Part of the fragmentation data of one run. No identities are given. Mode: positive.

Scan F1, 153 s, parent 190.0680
x 98.9549; i 64
x 126.0392; i 85
x 129.0966; i 66
x 139.0520; i 216
x 148.0617; i 60
x 160.0439; i 62
x 161.0610; i 284
x 163.0276; i 56
x 169.0583; i 95
x 190.0679; i 999

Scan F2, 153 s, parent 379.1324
x 163.0275; i 25
x 202.8337; i 25
x 233.0622; i 34
x 251.0827; i 24
x 271.0723; i 34
x 291.1140; i 43
x 319.1377; i 166
x 338.1840; i 32
x 377.1416; i 999
x 379.1351; i 472

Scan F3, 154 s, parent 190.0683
x 100.9942; i 78
x 111.0792; i 69
x 126.0437; i 165
x 130.0239; i 62
x 133.0299; i 64
x 139.0517; i 376
x 161.0679; i 401
x 163.0236; i 76
x 172.0548; i 53
x 190.0665; i 999

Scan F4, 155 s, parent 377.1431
x 161.1333; i 14
x 172.9453; i 13
x 204.8954; i 13
x 219.1044; i 14
x 232.9313; i 12
x 247.9273; i 14
x 319.1362; i 120
x 328.0450; i 14
x 374.3421; i 14
x 377.1415; i 999

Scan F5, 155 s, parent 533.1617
x 152.8827; i 42
x 216.0133; i 49
x 251.0707; i 42
x 271.1138; i 52
x 362.1774; i 43
x 422.9697; i 54
x 437.2363; i 999
x 438.2431; i 113
x 531.2000; i 106
x 533.1616; i 194

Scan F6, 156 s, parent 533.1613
x 184.1040; i 105
x 312.9624; i 84
x 313.1724; i 95
x 410.3442; i 82
x 437.2366; i 999
x 438.2646; i 133
x 451.2110; i 137
x 465.9675; i 77
x 531.2131; i 91
x 533.1561; i 140

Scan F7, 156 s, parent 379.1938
x 174.0527; i 96
x 177.0144; i 121
x 180.9155; i 96
x 216.7545; i 220
x 223.0534; i 114
x 319.1412; i 288
x 347.1613; i 130
x 369.0011; i 114
x 377.1409; i 650
x 379.1913; i 999

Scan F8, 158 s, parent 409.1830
x 275.1117; i 25
x 331.1755; i 18
x 363.1585; i 15
x 407.1897; i 999
x 409.1846; i 407

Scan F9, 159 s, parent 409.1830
x 349.1826; i 66
x 350.1885; i 14
x 407.1025; i 11
x 407.1888; i 999
x 409.1842; i 397

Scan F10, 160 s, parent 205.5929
x 139.0531; i 235
x 144.9953; i 78
x 145.0163; i 178
x 146.0210; i 108
x 148.0578; i 207
x 161.0653; i 907
x 163.0271; i 215
x 182.9439; i 78
x 183.0774; i 999
x 189.0462; i 201

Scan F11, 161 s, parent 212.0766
x 126.0386; i 190
x 136.1144; i 248
x 139.0517; i 904
x 159.0492; i 379
x 161.0638; i 890
x 163.0292; i 270
x 183.0792; i 999
x 184.0823; i 182
x 190.0649; i 219
x 205.0110; i 364

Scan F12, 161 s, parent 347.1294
x 165.0085; i 36
x 180.0099; i 37
x 185.9588; i 44
x 220.0154; i 43
x 240.9706; i 55
x 275.1074; i 158
x 282.0165; i 40
x 289.1240; i 55
x 345.2293; i 52
x 347.1325; i 999

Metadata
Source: Homo sapiens
MS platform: maXis
Study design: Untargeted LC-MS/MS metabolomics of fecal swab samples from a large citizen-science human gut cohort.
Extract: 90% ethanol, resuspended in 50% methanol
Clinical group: healthy
Material: feces
Title: AmericanGut3K dataset
MassIVE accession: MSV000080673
